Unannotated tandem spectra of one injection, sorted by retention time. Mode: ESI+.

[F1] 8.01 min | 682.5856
97.1028 / 10; 111.1143 / 10; 117.0904 / 10; 129.9862 / 9; 133.0867 / 9; 163.0700 / 10; 177.0759 / 12; 177.1161 / 12; 234.1448 / 10; 265.1645 / 9; 268.2673 / 14; 298.2548 / 9; 309.1860 / 9; 310.2006 / 12; 338.1073 / 7; 339.3263 / 18; 354.2236 / 7; 365.1367 / 42; 366.1391 / 19; 383.3521 / 17; 384.3481 / 9; 415.2565 / 15; 418.2754 / 10; 472.3986 / 11; 485.3679 / 13; 507.2975 / 7; 529.2593 / 8; 569.4258 / 9; 577.4835 / 9; 603.4642 / 17; 621.4856 / 9; 665.5199 / 100; 666.5217 / 52; 666.6426 / 7; 667.5253 / 20; 680.5444 / 8

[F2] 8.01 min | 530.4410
112.0910 / 57; 117.0856 / 48; 135.1132 / 45; 142.9366 / 48; 166.1283 / 52; 173.1506 / 55; 175.1288 / 33; 228.1329 / 55; 235.1651 / 64; 239.1490 / 55; 274.0357 / 55; 282.7231 / 48; 296.9446 / 45; 351.3251 / 62; 358.0159 / 55; 391.3423 / 45; 405.3535 / 38; 407.3329 / 55; 425.3203 / 74; 449.3157 / 67; 449.3771 / 50; 450.4125 / 100; 476.3564 / 48; 485.8192 / 45; 501.2999 / 45; 505.3812 / 48; 527.4238 / 43; 528.3526 / 36

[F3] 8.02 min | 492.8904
115.1111 / 23; 117.0930 / 14; 173.1539 / 54; 174.1578 / 8; 175.1331 / 8; 214.1541 / 20; 231.1959 / 21; 232.1988 / 12; 233.1738 / 12; 243.1775 / 12; 269.7203 / 25; 272.1990 / 16; 289.2410 / 7; 298.7412 / 16; 299.7372 / 7; 300.2410 / 8; 301.2185 / 8; 302.2170 / 6; 327.7613 / 10; 328.2583 / 8; 330.7459 / 7; 347.2788 / 10; 356.7827 / 6; 405.3184 / 11; 417.2961 / 6; 481.8722 / 100; 482.3722 / 54; 482.8752 / 22; 483.3708 / 9; 484.3505 / 80; 484.8492 / 47; 485.3452 / 15; 490.3849 / 29; 490.8876 / 23

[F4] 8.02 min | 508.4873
117.0909 / 5; 135.1202 / 4; 239.1453 / 4; 239.2160 / 4; 240.1702 / 4; 241.1448 / 5; 283.1707 / 3; 289.2253 / 4; 297.1811 / 5; 307.8450 / 4; 337.1172 / 4; 357.3381 / 3; 427.3404 / 100; 427.4339 / 3; 428.3431 / 36; 429.3430 / 11; 463.4006 / 23; 464.4110 / 6; 465.4071 / 11; 465.8018 / 5; 468.8017 / 4; 481.3989 / 5; 485.8148 / 6

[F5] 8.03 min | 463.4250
95.0856 / 12; 111.1164 / 22; 127.1077 / 12; 133.0849 / 76; 141.1631 / 13; 167.0316 / 12; 177.1117 / 17; 195.1234 / 43; 196.1212 / 13; 227.2299 / 11; 231.1947 / 13; 239.1484 / 59; 293.2289 / 10; 303.2334 / 12; 313.3148 / 8; 319.2082 / 11; 351.7501 / 13; 357.3438 / 9; 358.3395 / 10; 375.3481 / 7; 376.3427 / 11; 383.3221 / 13; 384.2326 / 12; 397.3191 / 11; 419.3730 / 100; 420.3755 / 68; 421.3808 / 22; 445.3660 / 10; 461.3560 / 10

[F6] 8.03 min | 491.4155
115.1103 / 30; 117.0909 / 21; 173.1539 / 42; 175.1330 / 8; 185.1339 / 8; 214.1562 / 21; 231.1966 / 23; 233.1758 / 16; 243.1759 / 18; 269.7217 / 17; 272.1974 / 15; 272.7028 / 8; 289.2377 / 8; 298.7373 / 11; 301.2180 / 11; 327.7618 / 11; 330.2422 / 7; 405.3237 / 6; 427.3001 / 6; 429.2861 / 6; 481.8708 / 100; 482.3739 / 46; 482.8760 / 30; 483.3711 / 9; 484.3473 / 66; 484.8521 / 41; 485.3528 / 19

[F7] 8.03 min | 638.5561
109.0984 / 10; 111.1185 / 9; 125.1362 / 9; 136.1181 / 9; 137.0079 / 8; 151.0966 / 17; 177.1100 / 7; 179.1055 / 8; 197.8177 / 9; 201.1480 / 9; 221.1405 / 12; 243.1620 / 11; 261.1223 / 8; 265.1664 / 6; 299.2823 / 8; 339.3340 / 11; 344.2029 / 8; 357.7715 / 8; 371.2278 / 27; 383.3518 / 6; 407.2968 / 10; 411.2102 / 9; 414.8304 / 10; 424.3191 / 8; 515.3928 / 8; 533.4277 / 8; 533.4673 / 10; 559.4274 / 25; 621.4940 / 100; 622.4948 / 30; 623.5071 / 21; 636.3669 / 8

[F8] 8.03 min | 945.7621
97.1028 / 9; 115.1118 / 40; 116.1195 / 8; 117.0900 / 15; 159.1379 / 13; 173.1529 / 100; 174.1566 / 15; 175.1365 / 14; 191.1608 / 10; 217.1822 / 10; 231.1963 / 87; 232.1994 / 26; 233.1762 / 19; 270.2149 / 8; 289.2376 / 40; 289.3369 / 7; 291.2192 / 9; 347.2827 / 16; 348.2836 / 13; 356.7719 / 10; 405.3220 / 10; 406.3236 / 11; 408.3005 / 7; 441.3632 / 18; 451.2130 / 8; 471.3677 / 11; 481.2550 / 8; 483.3488 / 8; 507.2978 / 10; 521.3995 / 11; 523.2655 / 7; 529.2901 / 9; 541.4180 / 7; 573.3039 / 15; 861.0798 / 7; 943.5362 / 11

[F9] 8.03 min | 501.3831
105.0342 / 5; 133.0138 / 7; 133.0849 / 7; 173.1506 / 5; 177.1076 / 6; 184.8853 / 6; 195.1217 / 20; 196.1228 / 5; 226.9483 / 5; 231.1336 / 6; 261.0934 / 7; 281.2208 / 7; 299.2888 / 5; 309.2804 / 6; 319.6737 / 6; 331.2187 / 6; 344.3189 / 5; 375.7299 / 6; 405.3573 / 100; 406.3644 / 35; 407.3671 / 8; 422.3844 / 9; 483.3755 / 5; 498.3663 / 7; 499.3684 / 9

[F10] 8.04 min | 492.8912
115.1114 / 28; 117.0909 / 16; 173.1534 / 57; 174.1550 / 10; 175.1325 / 7; 185.1337 / 7; 214.1562 / 25; 231.1947 / 29; 233.1729 / 15; 243.1762 / 23; 269.7200 / 17; 270.2213 / 7; 272.1964 / 18; 272.6989 / 10; 289.2374 / 7; 290.2390 / 7; 298.7423 / 6; 301.2165 / 11; 330.2432 / 6; 405.3190 / 7; 481.8705 / 84; 482.3729 / 42; 482.8732 / 24; 483.3761 / 9; 484.3498 / 100; 484.8513 / 45; 485.3521 / 17; 490.3836 / 30; 490.8849 / 20; 491.3838 / 8

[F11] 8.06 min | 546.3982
133.0867 / 7; 239.1487 / 15; 361.3263 / 3; 449.3846 / 100; 450.3849 / 29; 451.3920 / 3; 452.4133 / 4; 466.4087 / 36; 467.4129 / 7; 468.4148 / 8; 471.3670 / 5; 543.4051 / 4; 544.3996 / 3

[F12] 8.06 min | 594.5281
133.0862 / 39; 134.0863 / 9; 165.1584 / 10; 177.1096 / 29; 178.1186 / 18; 179.1187 / 10; 233.1752 / 10; 239.1495 / 9; 251.1883 / 11; 262.1114 / 10; 265.1638 / 12; 267.1481 / 10; 277.2872 / 11; 283.1745 / 9; 313.2648 / 9; 325.2715 / 9; 327.2023 / 25; 337.2630 / 10; 339.3276 / 11; 340.3355 / 6; 353.2984 / 7; 383.3526 / 14; 471.3609 / 58; 472.3705 / 13; 495.4354 / 8; 495.8348 / 11; 515.3904 / 21; 533.4414 / 11; 576.4685 / 9; 577.4681 / 100; 578.4688 / 50; 579.4760 / 12; 591.4366 / 9; 592.3044 / 9

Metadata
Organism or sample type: Homo sapiens
MS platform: maXis
This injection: material: skin swab
Project: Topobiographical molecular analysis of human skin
